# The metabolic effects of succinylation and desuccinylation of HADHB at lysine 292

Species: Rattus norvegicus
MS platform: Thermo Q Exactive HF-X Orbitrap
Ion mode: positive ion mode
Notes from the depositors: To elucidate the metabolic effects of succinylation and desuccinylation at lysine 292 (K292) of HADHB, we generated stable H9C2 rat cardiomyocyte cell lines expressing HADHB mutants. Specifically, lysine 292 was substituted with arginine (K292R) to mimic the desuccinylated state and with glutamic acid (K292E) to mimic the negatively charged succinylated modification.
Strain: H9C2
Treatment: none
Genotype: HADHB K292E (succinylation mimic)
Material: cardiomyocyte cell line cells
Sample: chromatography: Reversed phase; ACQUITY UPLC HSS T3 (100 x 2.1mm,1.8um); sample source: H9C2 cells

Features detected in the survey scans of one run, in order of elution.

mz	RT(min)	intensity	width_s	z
748.597	8.76	2.1e6	5	-
159.970	8.76	2.0e6	5	-
438.299	8.76	1.9e6	6	-
604.323	8.76	1.9e6	4	-
152.047	8.76	1.8e6	3	-
779.584	8.76	1.6e6	6	-
733.621	8.76	1.6e6	6	-
84.510	8.76	1.5e6	4	-
748.528	8.78	9.5e6	8	-
746.558	8.78	8.4e6	4	1
731.609	8.78	7.2e6	7	-
198.017	8.78	6.6e6	4	-
744.547	8.78	6.1e6	5	-
707.539	8.78	6.1e6	6	-
776.553	8.78	5.6e6	6	-
478.329	8.78	5.3e6	4	-
393.739	8.78	5.3e6	4	2
702.552	8.78	4.2e6	7	-
115.965	8.78	4.2e6	4	-
358.369	8.78	3.8e6	7	-
412.776	8.78	3.4e6	3	-
398.761	8.78	3.2e6	4	2
338.342	8.78	2.7e6	11	-
777.566	8.78	2.7e6	6	-
420.762	8.78	2.5e6	6	-
723.520	8.78	2.4e6	4	-
344.263	8.78	2.3e6	5	-
274.092	8.78	2.3e6	7	-
433.334	8.78	1.9e6	6	-
417.341	8.78	1.8e6	5	-
464.315	8.78	1.6e6	7	-
790.623	8.78	1.5e6	7	-
126.022	8.78	1.4e6	9	-
407.754	8.79	6.6e6	5	-
270.316	8.79	4.5e6	6	-
772.586	8.79	4.1e6	6	-
720.549	8.79	4.0e6	7	-
778.571	8.79	3.5e6	9	-
237.945	8.79	3.2e6	15	-
278.971	8.79	2.9e6	16	-
370.354	8.79	2.8e6	13	-
150.005	8.79	2.5e6	13	-
256.264	8.79	2.5e6	10	-
796.587	8.79	2.1e6	7	-
524.297	8.79	1.9e6	6	-
343.286	8.79	1.8e6	5	-
380.337	8.79	1.7e6	10	-
95.061	8.79	1.6e6	19	-
148.061	8.79	1.5e6	8	-
397.335	8.79	1.0e6	10	-
204.995	8.80	7.3e6	15	-
84.045	8.80	6.7e6	76	-
115.016	8.80	4.3e6	7	-
93.504	8.80	3.0e6	8	-
116.015	8.80	2.9e6	6	-
166.086	8.80	2.6e6	22	-
208.991	8.80	2.4e6	10	-
348.070	8.80	1.9e6	9	-
114.519	8.80	1.5e6	6	-
146.166	8.81	3.8e6	11	-
151.507	8.81	1.6e6	18	-
120.966	8.81	1.1e6	5	-
80.050	8.83	9.3e6	7	-
206.991	8.83	4.0e6	13	-
129.139	8.83	3.1e6	58	-
227.126	8.83	2.8e6	19	-
153.077	8.83	1.5e6	6	-
130.492	8.84	6.3e6	38	-
193.006	8.84	2.1e6	34	-
80.948	8.84	1.1e6	7	-
236.957	8.85	3.3e6	33	-
111.044	8.85	8.9e5	5	-
352.307	8.86	6.8e6	46	-
396.331	8.86	4.1e6	25	-
137.530	8.86	3.5e6	28	-
150.505	8.86	3.1e6	14	-
109.045	8.86	1.1e6	5	-
113.107	8.88	9.4e5	4	-
140.011	8.89	9.9e6	36	-
307.510	8.89	2.4e6	13	-
110.010	8.90	3.3e6	17	-
160.010	8.90	1.7e6	12	-
238.953	8.90	1.0e6	7	-
186.118	8.91	1.5e6	7	-
225.030	8.91	1.0e6	4	-
296.926	8.92	6.2e6	25	-
881.491	8.92	5.0e6	6	-
116.524	8.92	4.5e6	43	-
115.087	8.92	1.7e6	22	-
591.981	8.94	6.2e6	23	1
549.967	8.95	2.1e6	22	-
206.040	8.96	4.6e6	47	-
215.981	8.96	3.3e6	27	-
96.045	8.96	1.1e6	5	-
213.983	8.97	8.4e6	28	-
110.029	8.97	6.0e6	21	-
146.019	8.97	6.0e6	43	-
165.983	8.97	5.3e6	29	-
147.031	8.97	4.1e6	26	-
110.035	8.97	2.4e6	7	-
102.115	8.97	2.4e6	17	-
83.063	8.97	2.3e6	15	-
131.035	8.97	1.9e6	7	-
364.982	8.97	1.6e6	16	-
205.056	8.97	9.6e5	5	-
440.087	8.99	9.9e5	20	-
537.166	9.00	1.4e6	9	-
120.967	9.00	1.1e6	9	-
370.963	9.01	4.1e6	20	-
933.699	9.01	2.7e6	7	-
110.032	9.01	2.2e6	29	-
155.005	9.01	1.6e6	4	-
110.004	9.01	1.2e6	16	-
241.002	9.04	1.3e6	19	-
238.953	9.04	9.9e5	29	-
101.071	9.04	9.2e5	7	-
334.882	9.05	1.2e6	17	-
215.011	9.06	8.9e6	35	-
145.035	9.06	4.8e6	30	-
181.978	9.06	2.9e6	40	-
208.070	9.06	1.8e6	27	-
835.215	9.06	1.8e6	5	-
160.010	9.06	1.4e6	10	-
160.984	9.06	1.1e6	22	-
198.097	9.06	8.4e5	6	-
80.050	9.07	9.9e6	16	-
138.495	9.07	7.7e6	19	-
210.009	9.07	4.4e6	46	-
119.523	9.07	3.2e6	25	-
199.975	9.07	2.4e6	22	-
137.988	9.07	1.8e6	36	-
194.022	9.07	1.8e6	20	-
232.961	9.07	1.8e6	25	-
163.141	9.07	1.1e6	5	-
137.038	9.07	1.0e6	16	-
238.027	9.09	8.8e6	30	-
174.953	9.09	2.8e6	36	-
126.022	9.09	1.3e6	22	-
277.971	9.09	1.2e6	23	-
113.107	9.09	1.0e6	9	-
153.011	9.10	9.0e6	39	-
90.009	9.10	6.7e6	21	-
77.999	9.10	3.4e6	28	-
112.112	9.10	2.7e6	35	-
218.985	9.10	2.5e6	46	-
188.049	9.10	2.0e6	20	-
378.957	9.10	1.6e6	15	-
252.967	9.10	1.4e6	24	-
367.892	9.10	9.6e5	24	-
163.990	9.10	9.0e5	4	-
169.977	9.11	9.0e6	37	-
155.994	9.11	8.6e6	31	-
172.957	9.11	8.6e6	40	-
97.515	9.11	7.3e6	36	-
110.028	9.11	5.2e6	23	-
139.497	9.11	2.8e6	29	-
119.025	9.11	2.3e6	22	-
122.025	9.11	1.4e6	10	-
88.510	9.12	9.0e6	26	-
364.480	9.12	5.5e6	22	-
332.934	9.12	2.1e6	32	-
126.535	9.12	1.8e6	14	-
99.010	9.12	9.8e5	5	-
99.014	9.14	6.1e6	36	-
114.526	9.14	3.8e6	26	-
247.965	9.14	1.3e6	13	-
157.086	9.14	9.2e5	5	-
199.015	9.14	8.9e5	4	-
105.520	9.15	5.2e6	23	-
202.016	9.15	2.6e6	26	-
187.017	9.15	2.4e6	24	-
112.967	9.15	1.5e6	35	-
82.023	9.15	1.4e6	7	-
97.534	9.15	9.5e5	45	-
95.069	9.15	9.5e5	7	-
199.039	9.15	8.8e5	35	-
308.091	9.15	8.4e5	10	-
329.935	9.16	2.5e6	28	-
155.005	9.16	1.4e6	8	-
408.918	9.16	1.2e6	20	-
270.934	9.16	1.1e6	23	-
120.102	9.16	8.2e5	21	-
610.187	9.17	2.3e6	26	-
129.993	9.17	1.2e6	12	-
75.058	9.17	9.6e5	11	-
150.057	9.19	3.5e6	24	-
297.927	9.19	1.2e6	27	-
88.113	9.19	9.8e5	9	-
106.539	9.19	9.2e5	6	-
167.998	9.20	4.6e6	42	-
197.018	9.20	2.1e6	20	-
107.518	9.20	1.6e6	22	-
89.024	9.20	1.6e6	24	-
166.023	9.20	8.2e5	23	-
125.530	9.21	2.9e6	41	-
239.030	9.21	1.2e6	14	-
89.003	9.21	9.2e5	8	-
91.028	9.21	8.5e5	15	-
90.009	9.22	5.3e6	7	-
233.960	9.22	1.2e6	24	-
